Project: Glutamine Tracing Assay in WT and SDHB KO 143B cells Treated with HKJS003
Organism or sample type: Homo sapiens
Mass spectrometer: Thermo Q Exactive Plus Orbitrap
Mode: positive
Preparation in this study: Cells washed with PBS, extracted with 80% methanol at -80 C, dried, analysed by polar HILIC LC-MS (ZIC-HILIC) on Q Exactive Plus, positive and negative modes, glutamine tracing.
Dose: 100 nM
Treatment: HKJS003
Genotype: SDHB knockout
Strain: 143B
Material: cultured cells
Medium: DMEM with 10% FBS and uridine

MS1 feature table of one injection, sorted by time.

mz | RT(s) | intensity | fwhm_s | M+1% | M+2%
197.154 | 680 | 2.5e4 | 19 | - | -
279.101 | 680 | 2.3e4 | 6 | - | -
137.082 | 680 | 2.2e4 | 13 | - | -
96.081 | 681 | 3.9e5 | 26 | - | -
126.055 | 681 | 3.4e4 | 77 | - | -
138.103 | 681 | 3.3e4 | 45 | - | -
117.068 | 681 | 3.1e4 | 57 | - | -
275.038 | 681 | 2.6e4 | 12 | - | -
200.201 | 681 | 2.1e4 | 9 | - | -
346.077 | 683 | 8.0e4 | 63 | - | -
155.079 | 683 | 6.8e4 | 20 | - | -
300.892 | 683 | 5.8e4 | 74 | - | -
300.984 | 683 | 3.9e4 | 71 | - | -
241.216 | 683 | 3.8e4 | 33 | - | -
155.107 | 683 | 3.3e4 | 38 | - | -
495.076 | 683 | 3.1e4 | 12 | - | -
258.207 | 683 | 3.0e4 | 38 | - | -
344.185 | 683 | 2.9e4 | 6 | - | -
132.166 | 683 | 2.8e4 | 20 | - | -
134.094 | 683 | 2.4e4 | 9 | - | -
183.102 | 683 | 2.2e4 | 20 | - | -
177.087 | 684 | 1.3e5 | 16 | - | -
221.017 | 684 | 3.2e4 | 58 | - | -
121.102 | 684 | 3.2e4 | 36 | - | -
113.048 | 684 | 2.7e4 | 25 | - | -
105.070 | 684 | 2.6e4 | 13 | - | -
283.227 | 684 | 2.4e4 | 12 | - | -
122.081 | 684 | 2.3e4 | 31 | - | -
372.035 | 686 | 3.7e5 | 58 | - | -
177.061 | 686 | 6.1e4 | 15 | - | -
130.163 | 686 | 3.7e4 | 49 | - | -
169.170 | 686 | 3.3e4 | 39 | - | -
158.081 | 686 | 3.2e4 | 42 | - | -
313.176 | 686 | 2.5e4 | 32 | - | -
97.077 | 687 | 2.9e5 | 113 | - | -
70.066 | 687 | 2.8e5 | 29 | 10 | -
708.513 | 687 | 3.3e4 | 6 | - | -
133.080 | 687 | 2.9e4 | 13 | - | -
123.092 | 687 | 2.1e4 | 9 | - | -
91.071 | 689 | 2.3e4 | 10 | - | -
